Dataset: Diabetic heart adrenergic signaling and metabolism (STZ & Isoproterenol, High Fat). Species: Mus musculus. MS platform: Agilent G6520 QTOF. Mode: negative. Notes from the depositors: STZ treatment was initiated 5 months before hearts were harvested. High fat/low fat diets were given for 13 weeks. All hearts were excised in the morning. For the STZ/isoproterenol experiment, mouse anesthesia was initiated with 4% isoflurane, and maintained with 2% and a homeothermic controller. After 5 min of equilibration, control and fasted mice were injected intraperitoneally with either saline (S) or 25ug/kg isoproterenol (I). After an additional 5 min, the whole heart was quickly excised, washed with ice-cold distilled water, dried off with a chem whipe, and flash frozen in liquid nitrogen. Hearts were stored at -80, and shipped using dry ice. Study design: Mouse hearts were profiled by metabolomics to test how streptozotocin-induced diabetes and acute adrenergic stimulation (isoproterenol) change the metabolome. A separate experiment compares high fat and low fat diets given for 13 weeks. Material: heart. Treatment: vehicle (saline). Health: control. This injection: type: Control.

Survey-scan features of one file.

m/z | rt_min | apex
590.536 | 1.57 | 4.5e3
626.513 | 1.62 | 1.6e4
122.963 | 1.64 | 4.2e3
345.081 | 1.67 | 4.4e3
247.035 | 1.69 | 5.1e3
439.242 | 1.85 | 5.0e3
600.499 | 1.85 | 4.1e3
629.519 | 1.87 | 7.9e3
628.315 | 1.89 | 1.1e4
627.515 | 1.89 | 9.7e3
630.523 | 1.89 | 5.8e3
480.296 | 1.89 | 4.1e3
554.323 | 1.90 | 1.5e4
626.330 | 1.90 | 1.3e4
556.308 | 1.90 | 1.3e4
530.288 | 1.90 | 9.5e3
578.325 | 1.92 | 8.6e3
439.248 | 1.92 | 6.3e3
602.292 | 1.93 | 1.2e4
437.241 | 1.93 | 9.9e3
481.225 | 1.93 | 4.8e3
995.986 | 1.95 | 3.1e4
409.225 | 1.95 | 6.7e3
552.302 | 1.95 | 4.8e3
727.976 | 1.97 | 6.0e3
415.291 | 1.98 | 2.5e4
592.550 | 1.98 | 7.6e3
413.279 | 2.00 | 3.5e4
309.214 | 2.00 | 2.7e4
327.224 | 2.00 | 2.0e4
309.266 | 2.00 | 1.8e4
590.536 | 2.00 | 1.7e4
461.279 | 2.00 | 1.7e4
389.243 | 2.00 | 1.2e4
305.239 | 2.00 | 5.5e3
401.263 | 2.00 | 4.7e3
285.215 | 2.02 | 8.4e3
463.292 | 2.02 | 6.3e3
417.266 | 2.02 | 5.8e3
311.226 | 2.02 | 4.7e3
59.012 | 2.03 | 2.5e4
329.240 | 2.03 | 2.1e4
303.224 | 2.03 | 1.1e4
619.570 | 2.03 | 1.0e4
331.255 | 2.03 | 6.9e3
311.229 | 2.03 | 5.6e3
277.208 | 2.03 | 4.6e3
281.241 | 2.05 | 2.6e5
414.283 | 2.05 | 9.2e3
445.176 | 2.05 | 8.0e3
253.209 | 2.05 | 7.3e3
416.290 | 2.05 | 6.8e3
462.282 | 2.05 | 5.5e3
279.225 | 2.07 | 2.3e5
255.225 | 2.07 | 1.1e5
121.037 | 2.07 | 1.5e4
336.318 | 2.07 | 1.3e4
283.254 | 2.08 | 2.3e4
618.567 | 2.08 | 2.2e4
337.314 | 2.08 | 5.1e3
405.146 | 2.10 | 1.1e4
307.255 | 2.10 | 6.7e3
644.580 | 2.10 | 5.3e3
223.021 | 2.12 | 1.5e4
239.053 | 2.12 | 1.0e4
165.037 | 2.12 | 9.2e3
650.557 | 2.12 | 8.3e3
297.039 | 2.12 | 8.1e3
641.556 | 2.12 | 8.0e3
727.532 | 2.12 | 6.5e3
193.066 | 2.12 | 5.6e3
285.090 | 2.12 | 4.7e3
371.056 | 2.12 | 4.2e3
634.597 | 2.12 | 4.2e3
790.520 | 2.15 | 2.9e5
680.550 | 2.15 | 2.3e4
794.560 | 2.15 | 1.2e4
848.479 | 2.15 | 7.4e3
847.621 | 2.15 | 4.4e3
626.513 | 2.17 | 4.8e4
703.491 | 2.17 | 2.1e4
391.248 | 2.17 | 1.7e4
793.561 | 2.17 | 1.3e4
821.608 | 2.17 | 1.1e4
868.542 | 2.17 | 6.3e3
393.253 | 2.17 | 5.9e3
776.541 | 2.17 | 4.7e3
419.281 | 2.17 | 4.2e3
705.499 | 2.18 | 1.3e4
668.558 | 2.18 | 8.0e3
631.484 | 2.18 | 6.5e3
731.518 | 2.18 | 4.2e3
627.465 | 2.20 | 6.8e4
678.533 | 2.20 | 1.5e4
659.489 | 2.20 | 6.5e3
655.493 | 2.22 | 1.5e5
657.508 | 2.22 | 3.4e4
670.572 | 2.22 | 2.3e4
677.527 | 2.22 | 2.0e4
653.476 | 2.23 | 2.1e5
602.512 | 2.23 | 4.8e3
681.509 | 2.28 | 3.7e4
680.535 | 2.28 | 1.1e4
679.517 | 2.30 | 1.8e4
682.563 | 2.32 | 3.4e4
684.579 | 2.32 | 2.7e4
683.542 | 2.32 | 2.0e4
134.890 | 2.32 | 8.0e3
709.925 | 2.32 | 5.5e3
955.951 | 2.33 | 5.0e5
614.514 | 2.33 | 2.9e4
116.924 | 2.33 | 5.2e3
707.514 | 2.33 | 4.2e3
441.122 | 2.35 | 2.8e4
982.968 | 2.35 | 2.2e4
642.542 | 2.35 | 1.4e4
640.529 | 2.35 | 8.6e3
641.541 | 2.35 | 5.9e3
321.066 | 2.35 | 4.2e3
211.073 | 2.37 | 6.0e3
93.032 | 2.37 | 4.6e3
264.153 | 2.38 | 3.1e4
592.348 | 2.38 | 7.3e3
552.298 | 2.40 | 3.7e4
121.037 | 2.40 | 2.1e4
251.195 | 2.40 | 1.5e4
253.210 | 2.40 | 1.2e4
327.224 | 2.40 | 8.0e3
528.292 | 2.40 | 7.9e3
277.209 | 2.40 | 5.2e3
1097.614 | 2.40 | 5.0e3
626.332 | 2.42 | 1.9e5
578.331 | 2.42 | 1.0e5
279.225 | 2.42 | 7.6e4
281.241 | 2.42 | 5.0e4
255.226 | 2.42 | 2.1e4
481.226 | 2.42 | 1.8e4
504.297 | 2.42 | 1.7e4
629.326 | 2.42 | 1.7e4
295.220 | 2.42 | 1.2e4
225.179 | 2.42 | 1.2e4
253.209 | 2.42 | 1.1e4
598.303 | 2.42 | 1.1e4
297.236 | 2.42 | 1.0e4
223.164 | 2.42 | 7.6e3
566.317 | 2.42 | 6.4e3
227.195 | 2.42 | 6.4e3
513.214 | 2.42 | 5.7e3
59.013 | 2.42 | 5.0e3
538.339 | 2.42 | 4.9e3
303.224 | 2.42 | 4.7e3
976.548 | 2.42 | 4.4e3
1121.642 | 2.42 | 4.3e3
457.224 | 2.42 | 4.2e3
580.338 | 2.43 | 7.2e4
433.225 | 2.43 | 1.7e4
506.312 | 2.43 | 1.0e4
459.240 | 2.43 | 5.3e3
554.332 | 2.45 | 2.9e5
582.363 | 2.45 | 1.5e5
556.313 | 2.45 | 1.0e5
480.298 | 2.45 | 5.2e4
409.226 | 2.45 | 4.6e4
508.328 | 2.45 | 2.6e4
435.241 | 2.45 | 2.1e4
494.312 | 2.45 | 1.2e4
568.346 | 2.45 | 6.8e3
464.276 | 2.45 | 5.6e3
1049.632 | 2.45 | 5.4e3
269.208 | 2.45 | 5.0e3
540.328 | 2.45 | 4.8e3
152.991 | 2.45 | 4.5e3
1077.668 | 2.45 | 4.4e3
1025.610 | 2.45 | 4.0e3
530.289 | 2.47 | 9.2e4
584.347 | 2.47 | 4.5e4
437.256 | 2.47 | 2.9e4
560.318 | 2.47 | 1.8e4
463.272 | 2.47 | 7.3e3
932.578 | 2.47 | 6.6e3
522.343 | 2.47 | 5.9e3
904.546 | 2.47 | 5.9e3
1053.639 | 2.47 | 5.8e3
590.297 | 2.47 | 4.8e3
241.176 | 2.47 | 4.1e3
134.043 | 2.48 | 1.1e4
239.159 | 2.48 | 5.3e3
111.016 | 2.52 | 8.7e3
498.918 | 2.66 | 7.2e3
848.479 | 2.68 | 4.1e3
489.265 | 2.78 | 7.3e3
302.058 | 2.81 | 4.1e3
279.031 | 2.85 | 2.8e4
243.056 | 2.86 | 1.6e4
582.224 | 2.90 | 1.9e4
327.225 | 2.91 | 1.4e4
193.066 | 2.91 | 5.9e3
524.267 | 2.93 | 4.5e5
1049.541 | 2.93 | 1.0e4
473.272 | 2.93 | 7.7e3
121.026 | 2.95 | 5.9e3
421.217 | 2.98 | 2.7e5
500.266 | 2.98 | 4.4e4
460.272 | 3.00 | 4.8e3
321.202 | 3.00 | 4.0e3
462.288 | 3.01 | 1.6e4
337.197 | 3.03 | 4.1e3
478.282 | 3.05 | 5.1e4
476.267 | 3.05 | 4.0e4
368.968 | 3.05 | 3.3e4
436.273 | 3.05 | 2.8e4
412.956 | 3.05 | 5.6e3
307.187 | 3.05 | 5.0e3
865.483 | 3.08 | 2.0e4
452.268 | 3.10 | 5.9e4
293.172 | 3.11 | 2.4e4
480.298 | 3.13 | 9.6e4
465.295 | 3.15 | 2.6e4
464.303 | 3.15 | 1.1e4
309.167 | 3.15 | 7.2e3
867.495 | 3.15 | 7.2e3
538.253 | 3.15 | 6.2e3
353.196 | 3.15 | 5.6e3
841.485 | 3.16 | 5.2e3
279.155 | 3.18 | 5.4e3
339.191 | 3.23 | 5.4e4
287.153 | 3.23 | 4.2e3
265.141 | 3.24 | 5.4e4
817.484 | 3.24 | 3.3e4
207.133 | 3.28 | 1.0e4
325.176 | 3.31 | 1.5e5
239.061 | 3.31 | 5.6e3
602.432 | 3.34 | 4.9e3
309.139 | 3.36 | 4.6e3
183.007 | 3.38 | 5.9e3
311.161 | 3.39 | 1.4e5
390.258 | 3.43 | 1.1e4
604.447 | 3.44 | 1.1e4
574.438 | 3.46 | 8.1e3
769.485 | 3.48 | 2.7e4
297.145 | 3.49 | 4.6e4
388.242 | 3.49 | 7.3e3
819.499 | 3.51 | 1.3e4
407.285 | 3.51 | 1.1e4
838.514 | 3.51 | 4.9e3
386.227 | 3.56 | 1.1e4
157.032 | 3.56 | 5.4e3
618.462 | 3.58 | 6.6e3
362.228 | 3.58 | 5.6e3
355.255 | 3.69 | 5.0e4
357.271 | 3.71 | 3.2e4
359.285 | 3.73 | 5.8e3
888.555 | 3.74 | 3.9e4
860.525 | 3.76 | 4.0e3
363.201 | 3.78 | 2.1e4
814.516 | 3.78 | 6.9e3
327.225 | 3.79 | 2.9e6
285.250 | 3.79 | 5.0e3
331.255 | 3.81 | 2.7e5
333.269 | 3.81 | 2.6e4
507.284 | 3.81 | 1.7e4
365.206 | 3.81 | 1.2e4
1156.768 | 3.81 | 8.8e3
509.299 | 3.81 | 6.0e3
385.184 | 3.81 | 4.3e3
329.240 | 3.83 | 1.3e6
864.513 | 3.83 | 4.3e4
325.207 | 3.83 | 5.0e3
130.083 | 3.84 | 6.2e4
335.286 | 3.84 | 1.1e4
131.086 | 3.89 | 5.1e3
317.239 | 3.89 | 5.0e3
315.224 | 3.91 | 1.2e4
307.256 | 3.92 | 1.4e5
303.226 | 3.94 | 1.0e6
305.241 | 3.94 | 3.9e5
309.272 | 3.96 | 4.6e5
483.284 | 3.96 | 5.9e3
323.287 | 3.97 | 7.9e3
339.198 | 3.97 | 4.7e3
301.210 | 3.99 | 2.7e5
295.256 | 3.99 | 2.7e4
293.240 | 3.99 | 6.7e3
337.303 | 4.01 | 5.5e4
771.499 | 4.01 | 1.5e4
181.066 | 4.01 | 7.2e3
113.021 | 4.02 | 6.5e3
321.235 | 4.04 | 4.1e3
281.241 | 4.06 | 3.8e6
215.027 | 4.06 | 5.4e4
297.271 | 4.06 | 1.5e4
377.225 | 4.07 | 4.9e3
583.456 | 4.07 | 4.6e3
283.257 | 4.09 | 7.6e5
311.285 | 4.09 | 2.7e4
461.300 | 4.09 | 8.6e3
217.025 | 4.11 | 1.9e4
743.465 | 4.11 | 5.8e3
279.226 | 4.12 | 7.7e6
1108.770 | 4.12 | 2.5e4
179.051 | 4.12 | 1.9e4
459.285 | 4.12 | 1.7e4
769.484 | 4.12 | 1.1e4
581.441 | 4.12 | 5.1e3
361.227 | 4.12 | 4.6e3
375.213 | 4.14 | 6.2e3
351.318 | 4.14 | 4.5e3
269.241 | 4.16 | 4.7e4
267.226 | 4.17 | 4.6e4
766.521 | 4.17 | 2.0e4
793.492 | 4.17 | 8.7e3
1084.769 | 4.17 | 8.6e3
777.497 | 4.17 | 5.6e3
89.022 | 4.17 | 5.2e3
945.611 | 4.17 | 4.5e3
277.211 | 4.21 | 7.2e5
255.226 | 4.22 | 2.7e6
1176.209 | 4.22 | 7.7e3
275.194 | 4.24 | 2.0e4
265.210 | 4.24 | 9.0e3
351.213 | 4.24 | 5.1e3
253.211 | 4.27 | 7.1e5
325.302 | 4.27 | 4.1e3
343.219 | 4.31 | 1.0e4
172.985 | 4.31 | 6.2e3
251.195 | 4.32 | 1.0e5
241.211 | 4.32 | 5.5e4
321.036 | 4.32 | 1.7e4
295.221 | 4.34 | 1.7e4
296.127 | 4.34 | 1.1e4
239.195 | 4.34 | 9.3e3
293.204 | 4.36 | 6.8e3
271.106 | 4.37 | 4.1e3
249.179 | 4.39 | 1.9e4
365.333 | 4.39 | 1.8e4
116.068 | 4.42 | 5.2e5
367.097 | 4.42 | 1.8e4
555.260 | 4.42 | 5.6e3
366.100 | 4.42 | 4.6e3
227.195 | 4.44 | 1.6e5
247.164 | 4.44 | 4.4e3
310.118 | 4.47 | 1.3e4
269.208 | 4.47 | 6.9e3
405.146 | 4.49 | 1.1e4
225.180 | 4.50 | 4.3e4
237.179 | 4.50 | 1.4e4
319.219 | 4.50 | 6.2e3
188.015 | 4.52 | 1.1e4
188.981 | 4.52 | 9.0e3
339.318 | 4.54 | 1.2e4
509.276 | 4.57 | 8.1e3
223.164 | 4.59 | 3.1e4
267.190 | 4.60 | 1.3e4
213.180 | 4.60 | 6.1e3
507.261 | 4.64 | 1.2e4
152.040 | 4.65 | 6.7e3
816.513 | 4.70 | 8.5e3
483.264 | 4.74 | 8.4e3
745.485 | 4.75 | 8.0e4
243.190 | 4.75 | 4.1e3
771.499 | 4.77 | 9.9e3
297.236 | 4.79 | 5.6e3
818.514 | 4.79 | 4.0e3
199.165 | 4.80 | 1.6e4
911.602 | 4.80 | 6.0e3
241.176 | 4.82 | 8.0e3
135.027 | 4.84 | 2.7e4
164.067 | 4.84 | 2.4e4
295.220 | 4.84 | 9.9e3
203.077 | 4.87 | 1.1e4
364.222 | 4.92 | 4.2e3
239.158 | 4.94 | 1.5e4
197.149 | 4.94 | 4.7e3
125.014 | 5.00 | 1.4e4
130.059 | 5.10 | 5.0e4
228.075 | 5.10 | 4.5e3
112.048 | 5.12 | 9.7e3
293.169 | 5.14 | 1.5e4
472.167 | 5.14 | 7.8e3
283.106 | 5.18 | 3.6e4
88.038 | 5.20 | 5.6e4
299.080 | 5.20 | 5.2e3
978.956 | 5.27 | 6.5e3
215.159 | 5.27 | 4.8e3
284.108 | 5.27 | 4.8e3
148.039 | 5.32 | 7.7e3
937.609 | 5.40 | 8.6e3
213.143 | 5.40 | 6.4e3
171.134 | 5.42 | 7.0e3
935.603 | 5.45 | 4.2e4
268.069 | 5.50 | 1.5e4
367.349 | 5.52 | 5.3e3
114.053 | 5.55 | 8.1e3
303.043 | 5.55 | 6.2e3
420.115 | 5.57 | 5.2e3
267.067 | 5.58 | 1.1e5
291.160 | 5.65 | 1.6e4
840.516 | 5.67 | 4.7e4
842.524 | 5.73 | 2.2e4
428.169 | 5.75 | 6.1e3
